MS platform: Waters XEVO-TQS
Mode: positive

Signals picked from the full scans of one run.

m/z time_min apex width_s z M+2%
744.300 8.41 1.3e8 12 - -
744.557 8.41 1.3e8 12 - -
832.069 8.41 1.3e8 12 - -
744.236 8.41 1.3e8 12 - -
744.108 8.41 1.3e8 12 - -
744.621 8.41 1.3e8 12 - -
744.172 8.41 1.3e8 12 - -
744.749 8.41 1.2e8 10 - -
744.044 8.41 1.2e8 16 - -
743.980 8.41 9.8e7 20 - -
612.420 8.45 1.3e8 10 - -
612.356 8.45 1.3e8 12 - -
657.042 8.45 1.3e8 92 - -
656.978 8.45 1.3e8 92 - -
656.914 8.45 1.3e8 94 - -
656.850 8.45 1.3e8 94 - -
656.210 8.45 1.3e8 69 - -
656.146 8.45 1.3e8 86 - -
656.082 8.45 1.3e8 88 - -
656.018 8.45 1.3e8 86 - -
656.274 8.45 1.3e8 67 - -
656.338 8.45 1.3e8 92 - -
656.402 8.45 1.3e8 92 - -
657.170 8.45 1.3e8 92 - -
657.106 8.45 1.3e8 92 - -
612.548 8.45 1.3e8 8 - -
700.384 8.45 1.3e8 12 - -
612.164 8.45 1.3e8 12 - -
700.319 8.45 1.3e8 16 - -
612.292 8.45 1.3e8 12 - -
612.228 8.45 1.3e8 16 - -
655.954 8.45 1.3e8 67 - -
700.448 8.45 1.3e8 10 - -
612.484 8.45 1.3e8 10 - -
657.234 8.45 1.3e8 90 - -
700.576 8.45 1.3e8 10 - -
700.512 8.45 1.3e8 10 - -
700.255 8.45 1.3e8 12 - -
657.298 8.45 1.3e8 88 - -
700.191 8.45 1.3e8 12 - -
612.100 8.45 1.3e8 12 - -
700.640 8.45 1.3e8 12 - -
700.127 8.45 1.3e8 12 - -
700.063 8.45 1.3e8 12 - -
655.890 8.45 1.2e8 69 - -
657.362 8.45 1.2e8 90 - -
657.426 8.45 1.2e8 90 - -
700.704 8.45 1.1e8 16 - -
657.490 8.45 1.1e8 88 - -
699.999 8.45 1.1e8 14 - -
700.768 8.45 1.1e8 8 - -
700.832 8.45 1.0e8 16 - -
657.554 8.45 1.0e8 90 - -
657.618 8.45 1.0e8 73 - -
700.896 8.45 1.0e8 10 - -
699.935 8.45 9.7e7 10 - -
700.960 8.45 9.1e7 10 - -
655.826 8.45 8.8e7 92 - -
657.682 8.45 8.7e7 90 - -
656.786 8.48 1.3e8 94 - -
656.722 8.48 1.3e8 94 - -
656.658 8.48 1.3e8 94 - -
656.594 8.48 1.3e8 94 - -
656.530 8.48 1.3e8 94 - -
656.466 8.48 1.3e8 92 - -
536.107 8.58 1.3e8 6 - -
535.979 8.58 1.3e8 6 - -
536.043 8.58 1.3e8 6 - -
535.915 8.58 1.3e8 6 - -
535.851 8.58 1.3e8 8 - -
535.787 8.58 1.3e8 6 - -
535.723 8.58 1.2e8 8 - -
535.659 8.58 1.1e8 8 - -
144.696 8.72 1.3e8 171 - -
145.208 8.75 1.3e8 171 - -
659.155 8.75 1.1e8 6 - -
659.027 8.75 1.1e8 6 - -
659.091 8.75 1.0e8 6 - -
658.963 8.75 9.9e7 8 - -
658.899 8.75 8.7e7 39 - -
571.319 8.79 1.3e8 8 - -
571.383 8.79 1.3e8 8 - -
571.447 8.79 1.3e8 8 - -
571.511 8.79 1.3e8 8 - -
572.151 8.79 1.3e8 6 - -
571.575 8.79 1.3e8 8 - -
571.703 8.79 1.3e8 8 - -
571.767 8.79 1.3e8 8 - -
571.831 8.79 1.3e8 8 - -
571.895 8.79 1.3e8 8 - -
571.959 8.79 1.3e8 8 - -
572.023 8.79 1.3e8 8 - -
572.087 8.79 1.3e8 8 - -
571.639 8.79 1.3e8 8 - -
549.615 8.79 1.3e8 8 - -
572.215 8.79 1.3e8 6 - -
663.252 8.82 1.3e8 8 - -
549.423 8.82 1.3e8 10 - -
549.551 8.82 1.3e8 8 - -
728.616 8.85 1.3e8 8 - -
728.552 8.85 1.3e8 8 - -
728.488 8.85 1.3e8 8 - -
728.424 8.85 1.3e8 8 - -
728.360 8.85 1.3e8 8 - -
728.232 8.85 1.3e8 8 - -
728.168 8.85 1.3e8 8 - -
773.045 8.85 1.3e8 6 - -
772.789 8.85 1.3e8 6 - -
772.725 8.85 1.3e8 6 - -
772.084 8.85 1.3e8 6 - -
772.853 8.85 1.3e8 6 - -
772.021 8.85 1.3e8 6 - -
595.967 8.85 1.3e8 12 - -
552.112 8.85 1.1e8 10 - -
552.048 8.85 9.9e7 10 - -
551.984 8.85 9.7e7 16 - -
144.824 8.89 1.3e8 171 - -
145.016 8.92 1.3e8 171 - -
361.447 9.23 1.3e8 165 - -
359.526 9.23 1.3e8 165 - -
145.144 9.33 1.3e8 171 - -
145.080 9.33 1.3e8 171 - -
145.016 9.33 1.3e8 171 - -
144.952 9.33 1.3e8 171 - -
144.888 9.33 1.3e8 171 - -
145.208 9.33 1.3e8 171 - -
144.696 9.33 1.3e8 171 - -
144.632 9.33 1.3e8 171 - -
144.568 9.33 1.3e8 171 - -
144.824 9.33 1.3e8 171 - -
144.760 9.33 1.3e8 171 - -
145.272 9.33 1.3e8 171 - -
147.258 9.36 1.3e8 20 - -
144.504 9.36 1.3e8 169 - -
146.937 9.36 1.3e8 20 - -
146.873 9.36 1.3e8 20 - -
146.809 9.36 1.3e8 20 - -
147.194 9.36 1.3e8 20 - -
147.130 9.36 1.3e8 20 - -
147.065 9.36 1.3e8 20 - -
147.001 9.36 1.3e8 22 - -
145.336 9.36 1.3e8 22 - -
146.745 9.36 1.3e8 20 - -
146.617 9.36 1.3e8 20 - -
146.553 9.36 1.3e8 14 - -
182.990 9.36 1.3e8 8 - -
182.926 9.36 1.3e8 8 - -
145.400 9.36 1.3e8 12 - -
182.798 9.36 1.3e8 8 - -
183.054 9.36 1.3e8 8 - -
183.118 9.36 1.3e8 8 - -
183.246 9.36 1.2e8 8 - -
182.734 9.36 1.1e8 8 - -
182.670 9.36 1.1e8 8 - -
182.606 9.36 1.0e8 8 - -
182.542 9.36 9.0e7 8 - -
182.862 9.40 1.3e8 8 - -
146.489 9.40 1.3e8 12 - -
147.322 9.40 1.3e8 12 - -
183.182 9.40 1.2e8 8 - -
